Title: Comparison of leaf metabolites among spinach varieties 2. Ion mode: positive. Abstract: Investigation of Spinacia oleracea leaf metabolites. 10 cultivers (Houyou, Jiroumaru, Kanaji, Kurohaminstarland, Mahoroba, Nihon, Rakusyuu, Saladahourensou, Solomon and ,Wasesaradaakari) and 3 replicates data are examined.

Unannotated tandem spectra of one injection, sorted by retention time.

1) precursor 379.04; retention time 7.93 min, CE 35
311.02, 100% | 310.02, 30%

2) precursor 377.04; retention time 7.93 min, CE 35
309.02, 100% | 308.01, 30%

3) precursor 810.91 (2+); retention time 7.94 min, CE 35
1222.62, 4% | 1221.62, 7% | 1165.61, 9% | 1164.54, 19% | 1066.54, 4% | 1065.51, 8% | 994.44, 3% | 801.79, 4% | 793.58, 6% | 792.81, 3% | 789.04, 2% | 788.11, 18% | 737.44, 10% | 736.61, 100% | 728.34, 3% | 727.44, 3% | 723.55, 2% | 722.69, 13% | 681.00, 6% | 680.09, 46% | 666.56, 9% | 665.83, 7% | 308.28, 2%

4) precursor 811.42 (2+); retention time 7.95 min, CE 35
1222.58, 8% | 1221.54, 4% | 1166.66, 4% | 1165.60, 16% | 1164.56, 12% | 1067.65, 2% | 1066.50, 7% | 1065.50, 5% | 995.52, 2% | 994.43, 3% | 802.06, 5% | 793.87, 4% | 793.16, 5% | 789.02, 5% | 788.32, 20% | 737.48, 32% | 736.74, 100% | 728.06, 6% | 723.66, 4% | 722.81, 10% | 681.45, 4% | 680.48, 43% | 679.79, 14% | 667.02, 4% | 666.24, 12% | 456.17, 2% | 308.16, 3%

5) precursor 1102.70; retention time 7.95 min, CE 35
1084.58, 54% | 1083.63, 4% | 1044.42, 32% | 1043.34, 4% | 989.47, 5% | 971.60, 9% | 893.46, 5% | 892.38, 12% | 891.62, 3% | 876.26, 3% | 874.67, 3% | 860.44, 2% | 835.21, 5% | 834.38, 3% | 666.32, 100% | 665.23, 70% | 648.32, 26% | 647.30, 24% | 638.32, 2% | 633.26, 2% | 619.52, 2% | 608.17, 8% | 607.32, 10% | 537.14, 2% | 536.39, 3% | 514.12, 3% | 504.39, 7% | 487.27, 3% | 486.29, 12% | 485.46, 15% | 391.14, 3% | 372.27, 5% | 357.42, 4% | 340.17, 2% | 339.25, 6% | 338.56, 2%

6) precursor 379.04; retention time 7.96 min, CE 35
311.03, 100% | 310.13, 34%

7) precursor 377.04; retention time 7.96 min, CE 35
308.96, 100% | 307.98, 30%

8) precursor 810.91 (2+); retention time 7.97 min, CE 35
1222.56, 5% | 1221.52, 7% | 1166.51, 2% | 1165.57, 10% | 1164.54, 15% | 1066.57, 3% | 1065.48, 8% | 994.43, 4% | 801.62, 3% | 793.63, 9% | 788.87, 3% | 788.11, 16% | 736.63, 100% | 727.88, 6% | 722.63, 15% | 680.91, 6% | 680.08, 53% | 666.10, 14% | 439.07, 2% | 308.24, 3%

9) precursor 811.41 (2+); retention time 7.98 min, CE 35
1222.64, 5% | 1221.64, 6% | 1166.57, 4% | 1165.52, 17% | 1164.52, 11% | 1066.55, 5% | 1065.49, 5% | 995.53, 3% | 994.40, 3% | 802.07, 9% | 794.04, 6% | 793.21, 6% | 789.08, 6% | 788.28, 16% | 737.51, 22% | 736.72, 100% | 728.53, 3% | 727.81, 3% | 723.41, 4% | 722.71, 12% | 681.47, 3% | 680.46, 41% | 679.82, 14% | 667.06, 2% | 666.13, 12% | 456.16, 2% | 308.21, 3%

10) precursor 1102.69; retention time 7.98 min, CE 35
1084.69, 30% | 1083.95, 4% | 1044.48, 28% | 989.35, 7% | 971.36, 8% | 923.39, 3% | 893.38, 7% | 892.39, 16% | 891.22, 4% | 875.29, 3% | 858.38, 3% | 834.42, 3% | 778.37, 2% | 764.06, 2% | 746.32, 9% | 713.40, 3% | 666.39, 100% | 665.27, 64% | 648.39, 27% | 647.34, 23% | 638.36, 4% | 633.25, 5% | 620.53, 2% | 608.45, 11% | 607.34, 11% | 598.28, 2% | 536.21, 4% | 515.32, 3% | 505.15, 2% | 486.23, 18% | 485.38, 12% | 392.33, 2% | 372.33, 6% | 357.08, 3% | 339.17, 9% | 324.36, 2%

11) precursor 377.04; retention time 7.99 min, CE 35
308.99, 100% | 307.96, 29%

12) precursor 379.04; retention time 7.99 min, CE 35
311.05, 100% | 310.15, 41%

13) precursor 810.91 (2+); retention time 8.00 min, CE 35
1222.58, 4% | 1221.51, 7% | 1165.58, 9% | 1164.59, 15% | 1066.54, 4% | 1065.51, 7% | 994.49, 4% | 801.73, 5% | 793.63, 7% | 792.87, 3% | 789.06, 2% | 788.11, 16% | 737.42, 8% | 736.62, 100% | 727.68, 4% | 723.03, 8% | 722.40, 6% | 680.98, 5% | 680.07, 42% | 666.63, 7% | 665.87, 8% | 538.30, 2%

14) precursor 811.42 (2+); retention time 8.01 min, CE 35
1359.71, 2% | 1223.54, 3% | 1222.56, 9% | 1221.79, 5% | 1166.71, 6% | 1165.56, 26% | 1164.41, 8% | 1067.53, 5% | 1066.51, 9% | 1065.54, 5% | 995.51, 5% | 994.49, 2% | 802.18, 4% | 794.53, 4% | 793.67, 14% | 789.58, 2% | 788.57, 35% | 737.51, 44% | 736.81, 100% | 729.18, 2% | 728.31, 10% | 723.80, 3% | 722.95, 15% | 681.57, 3% | 680.96, 16% | 680.27, 51% | 666.94, 3% | 666.30, 14% | 308.34, 3%

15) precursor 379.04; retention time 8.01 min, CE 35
310.94, 100% | 310.01, 30%

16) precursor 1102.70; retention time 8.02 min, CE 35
1084.55, 39% | 1044.38, 33% | 989.39, 5% | 971.42, 9% | 893.47, 6% | 892.39, 7% | 891.46, 3% | 834.49, 2% | 746.31, 6% | 745.21, 3% | 713.35, 2% | 666.34, 100% | 665.33, 72% | 648.38, 27% | 647.34, 19% | 632.57, 3% | 608.16, 7% | 607.29, 9% | 599.44, 2% | 537.34, 2% | 515.28, 3% | 514.39, 4% | 504.29, 3% | 487.34, 4% | 486.37, 14% | 485.27, 20% | 339.24, 9%

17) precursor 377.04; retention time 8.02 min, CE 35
308.95, 100% | 307.98, 29%

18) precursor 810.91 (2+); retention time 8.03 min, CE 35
1222.52, 8% | 1221.57, 12% | 1166.66, 3% | 1165.62, 16% | 1164.57, 27% | 1066.53, 5% | 1065.51, 13% | 995.42, 4% | 994.34, 5% | 801.74, 6% | 794.07, 4% | 793.22, 10% | 788.59, 13% | 787.97, 18% | 737.10, 82% | 736.39, 100% | 728.68, 2% | 727.90, 7% | 723.15, 11% | 722.37, 11% | 713.70, 2% | 680.54, 34% | 679.88, 54% | 666.18, 23% | 626.44, 2% | 566.35, 2% | 555.36, 3% | 538.15, 2% | 456.24, 4% | 439.31, 3% | 308.29, 5%

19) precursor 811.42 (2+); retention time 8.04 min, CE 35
1222.60, 6% | 1221.53, 4% | 1166.57, 6% | 1165.62, 14% | 1164.69, 10% | 1066.49, 6% | 1065.52, 4% | 995.49, 3% | 994.42, 2% | 801.89, 5% | 794.53, 3% | 793.64, 12% | 789.11, 8% | 788.27, 17% | 737.54, 23% | 736.77, 100% | 728.61, 2% | 727.80, 5% | 723.16, 11% | 722.48, 3% | 681.06, 11% | 680.22, 48% | 667.00, 3% | 666.23, 12%

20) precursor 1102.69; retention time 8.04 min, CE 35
1084.69, 42% | 1083.63, 15% | 1074.64, 2% | 1044.53, 19% | 1043.50, 5% | 988.59, 4% | 971.58, 4% | 893.63, 3% | 892.95, 7% | 892.17, 11% | 874.31, 3% | 873.31, 2% | 860.54, 4% | 835.31, 3% | 817.29, 2% | 746.12, 4% | 666.27, 88% | 665.23, 100% | 648.35, 24% | 647.27, 31% | 633.48, 3% | 632.14, 3% | 608.29, 9% | 607.34, 6% | 536.44, 2% | 514.50, 4% | 505.08, 2% | 504.24, 5% | 487.18, 4% | 486.32, 22% | 485.27, 25% | 392.28, 3% | 391.33, 4% | 372.32, 3% | 357.29, 5% | 339.19, 11%

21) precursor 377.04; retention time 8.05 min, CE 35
309.00, 100% | 308.00, 30%

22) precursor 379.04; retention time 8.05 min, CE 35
311.00, 100% | 310.01, 31%

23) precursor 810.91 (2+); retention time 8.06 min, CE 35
1358.68, 3% | 1222.66, 6% | 1221.65, 13% | 1166.53, 2% | 1165.55, 18% | 1164.51, 35% | 1066.52, 5% | 1065.48, 13% | 995.50, 4% | 994.54, 8% | 801.54, 6% | 793.56, 12% | 792.78, 4% | 791.62, 2% | 788.71, 19% | 787.96, 22% | 737.92, 2% | 737.02, 90% | 736.40, 100% | 728.21, 5% | 727.43, 5% | 723.46, 6% | 722.59, 16% | 681.72, 3% | 680.97, 10% | 680.07, 95% | 671.97, 2% | 671.18, 3% | 666.06, 23% | 626.35, 5% | 555.36, 3% | 538.27, 4% | 456.19, 3% | 439.13, 4% | 421.35, 3% | 308.21, 4%

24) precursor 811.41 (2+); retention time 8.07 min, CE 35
1223.52, 3% | 1222.57, 7% | 1221.52, 5% | 1166.61, 5% | 1165.56, 16% | 1164.54, 14% | 1066.56, 5% | 1065.53, 7% | 995.45, 3% | 994.39, 4% | 802.65, 2% | 801.79, 8% | 794.13, 6% | 793.34, 8% | 788.99, 7% | 788.23, 17% | 737.53, 22% | 736.71, 100% | 728.05, 5% | 723.49, 4% | 722.71, 14% | 681.00, 11% | 680.14, 53% | 667.01, 4% | 666.17, 14% | 538.23, 2% | 456.31, 2% | 439.24, 2% | 308.23, 3%

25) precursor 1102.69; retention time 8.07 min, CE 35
1084.66, 33% | 1083.89, 12% | 1074.44, 7% | 1044.87, 6% | 1044.22, 22% | 989.55, 4% | 988.72, 3% | 971.51, 6% | 970.55, 3% | 893.43, 10% | 892.38, 7% | 835.42, 3% | 834.33, 4% | 833.35, 2% | 747.18, 2% | 745.34, 2% | 666.31, 100% | 665.32, 78% | 648.44, 22% | 647.43, 25% | 633.28, 4% | 620.46, 3% | 608.48, 7% | 607.30, 8% | 599.29, 5% | 598.51, 4% | 537.43, 3% | 514.21, 4% | 505.41, 2% | 504.47, 4% | 487.31, 4% | 486.31, 23% | 485.29, 16% | 391.25, 3% | 357.31, 2% | 339.17, 8%

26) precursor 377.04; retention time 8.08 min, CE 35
308.98, 100% | 307.97, 31%

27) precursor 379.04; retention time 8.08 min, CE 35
310.98, 100% | 310.01, 33%

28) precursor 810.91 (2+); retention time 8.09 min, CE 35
1222.61, 5% | 1221.50, 8% | 1166.58, 2% | 1165.49, 10% | 1164.51, 20% | 1066.53, 4% | 1065.54, 10% | 994.37, 4% | 801.91, 6% | 793.96, 5% | 793.30, 5% | 792.44, 3% | 789.00, 5% | 788.20, 17% | 780.29, 2% | 737.41, 12% | 736.57, 100% | 727.71, 7% | 722.56, 15% | 680.99, 7% | 680.05, 46% | 667.08, 2% | 666.11, 11% | 456.28, 2% | 439.23, 2% | 308.24, 3%

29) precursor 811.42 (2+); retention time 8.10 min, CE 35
1223.52, 2% | 1222.63, 7% | 1221.64, 4% | 1166.47, 5% | 1165.52, 17% | 1164.53, 11% | 1067.48, 2% | 1066.48, 8% | 1065.44, 5% | 995.54, 3% | 994.46, 3% | 801.70, 3% | 794.06, 7% | 793.16, 5% | 789.11, 9% | 788.22, 16% | 737.96, 3% | 737.00, 100% | 736.32, 30% | 728.02, 7% | 723.62, 3% | 722.83, 14% | 681.04, 14% | 680.21, 43% | 666.71, 15% | 665.84, 4% | 456.37, 3% | 308.20, 3%

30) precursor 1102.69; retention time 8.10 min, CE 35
1084.52, 40% | 1083.89, 6% | 1074.57, 3% | 1044.56, 30% | 1043.79, 8% | 989.31, 4% | 971.47, 6% | 893.43, 11% | 892.36, 10% | 891.18, 3% | 875.13, 4% | 860.46, 6% | 859.32, 3% | 835.36, 5% | 834.30, 5% | 746.55, 5% | 666.36, 100% | 665.23, 95% | 648.32, 34% | 647.34, 27% | 638.40, 3% | 633.23, 6% | 632.36, 3% | 608.40, 11% | 607.28, 5% | 537.16, 4% | 536.38, 5% | 515.30, 4% | 505.34, 6% | 504.18, 5% | 487.31, 5% | 486.33, 19% | 485.42, 26% | 391.54, 4% | 372.12, 4% | 339.27, 4%

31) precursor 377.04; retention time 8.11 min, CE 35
309.00, 100% | 307.97, 30%

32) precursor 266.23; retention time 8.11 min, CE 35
257.11, 18% | 251.13, 3% | 249.18, 100% | 248.07, 18% | 238.11, 58% | 230.90, 5% | 230.09, 5% | 222.66, 3% | 220.06, 3% | 216.15, 3% | 207.15, 2% | 206.02, 6% | 203.11, 7% | 202.08, 27% | 201.09, 2% | 199.03, 4% | 191.62, 4% | 177.12, 2% | 166.12, 7% | 138.16, 3% | 118.05, 5% | 105.21, 5% | 104.17, 5% | 101.15, 4%

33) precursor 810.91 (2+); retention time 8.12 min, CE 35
1222.52, 4% | 1221.55, 7% | 1165.55, 13% | 1164.50, 17% | 1066.49, 4% | 1065.51, 7% | 994.43, 4% | 801.70, 4% | 793.52, 8% | 792.82, 3% | 789.00, 4% | 788.12, 21% | 737.44, 11% | 736.60, 100% | 728.43, 2% | 727.71, 3% | 723.45, 3% | 722.57, 12% | 680.13, 48% | 671.09, 2% | 666.46, 4% | 665.79, 9% | 538.32, 2% | 456.22, 2% | 308.09, 3%

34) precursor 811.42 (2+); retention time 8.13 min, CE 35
1223.72, 3% | 1222.58, 7% | 1221.54, 6% | 1166.58, 6% | 1165.56, 15% | 1164.56, 17% | 1136.67, 2% | 1066.49, 5% | 1065.52, 7% | 995.59, 3% | 994.42, 5% | 801.84, 8% | 794.49, 3% | 793.62, 10% | 788.58, 20% | 787.86, 7% | 737.06, 100% | 736.34, 47% | 728.49, 5% | 727.76, 3% | 723.47, 3% | 722.75, 15% | 680.55, 47% | 679.89, 25% | 671.58, 2% | 667.00, 5% | 666.20, 14% | 456.27, 2% | 439.23, 3% | 308.20, 3%

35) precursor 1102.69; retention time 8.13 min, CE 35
1084.57, 46% | 1083.54, 12% | 1074.77, 4% | 1044.43, 27% | 1043.46, 8% | 971.37, 5% | 970.19, 2% | 893.47, 9% | 892.47, 9% | 891.77, 5% | 875.55, 2% | 860.56, 3% | 835.36, 2% | 746.24, 3% | 745.32, 2% | 666.36, 89% | 665.28, 100% | 648.37, 28% | 647.26, 25% | 637.10, 3% | 632.30, 4% | 619.62, 2% | 608.39, 9% | 607.34, 8% | 599.31, 2% | 598.33, 6% | 536.57, 3% | 514.21, 6% | 505.41, 3% | 487.30, 5% | 486.30, 27% | 485.31, 18% | 457.36, 2% | 372.25, 4% | 340.29, 2% | 339.24, 15%

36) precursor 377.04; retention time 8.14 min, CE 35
309.05, 100% | 308.14, 42%

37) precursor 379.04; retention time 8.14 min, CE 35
311.02, 100% | 310.01, 29%

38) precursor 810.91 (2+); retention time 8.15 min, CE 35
1222.54, 4% | 1221.57, 7% | 1165.57, 7% | 1164.58, 20% | 1066.37, 4% | 1065.44, 7% | 995.45, 3% | 994.51, 5% | 801.63, 3% | 793.74, 5% | 793.03, 4% | 789.08, 2% | 788.12, 20% | 737.43, 9% | 736.59, 100% | 727.95, 6% | 722.57, 12% | 680.12, 57% | 666.09, 14% | 626.26, 2% | 456.20, 3% | 308.28, 2%

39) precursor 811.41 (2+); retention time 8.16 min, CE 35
1222.62, 7% | 1221.66, 12% | 1166.58, 5% | 1165.57, 18% | 1164.55, 29% | 1067.64, 3% | 1066.54, 8% | 1065.55, 13% | 995.43, 5% | 994.47, 7% | 802.65, 2% | 801.76, 10% | 794.14, 5% | 793.29, 12% | 789.01, 7% | 788.23, 36% | 780.52, 2% | 737.60, 32% | 736.94, 100% | 736.32, 94% | 728.44, 4% | 727.70, 7% | 723.47, 5% | 722.71, 20% | 681.50, 4% | 680.49, 57% | 679.87, 42% | 671.79, 2% | 667.02, 4% | 666.13, 23% | 555.45, 2% | 538.28, 3% | 456.29, 3% | 439.28, 2% | 421.27, 2% | 308.26, 6%

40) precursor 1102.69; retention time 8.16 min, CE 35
1084.67, 48% | 1083.96, 5% | 1044.47, 28% | 1043.61, 4% | 989.51, 10% | 971.52, 5% | 893.39, 8% | 892.44, 10% | 891.82, 2% | 875.36, 3% | 874.37, 3% | 835.55, 2% | 834.92, 3% | 746.45, 3% | 712.65, 2% | 666.24, 100% | 665.20, 82% | 648.39, 24% | 647.36, 21% | 637.61, 3% | 632.53, 3% | 608.35, 10% | 607.34, 8% | 599.50, 4% | 598.44, 4% | 515.30, 3% | 514.34, 4% | 505.43, 4% | 504.43, 3% | 487.31, 5% | 486.33, 19% | 485.29, 20% | 392.39, 3% | 391.19, 4% | 340.45, 3% | 339.35, 7%
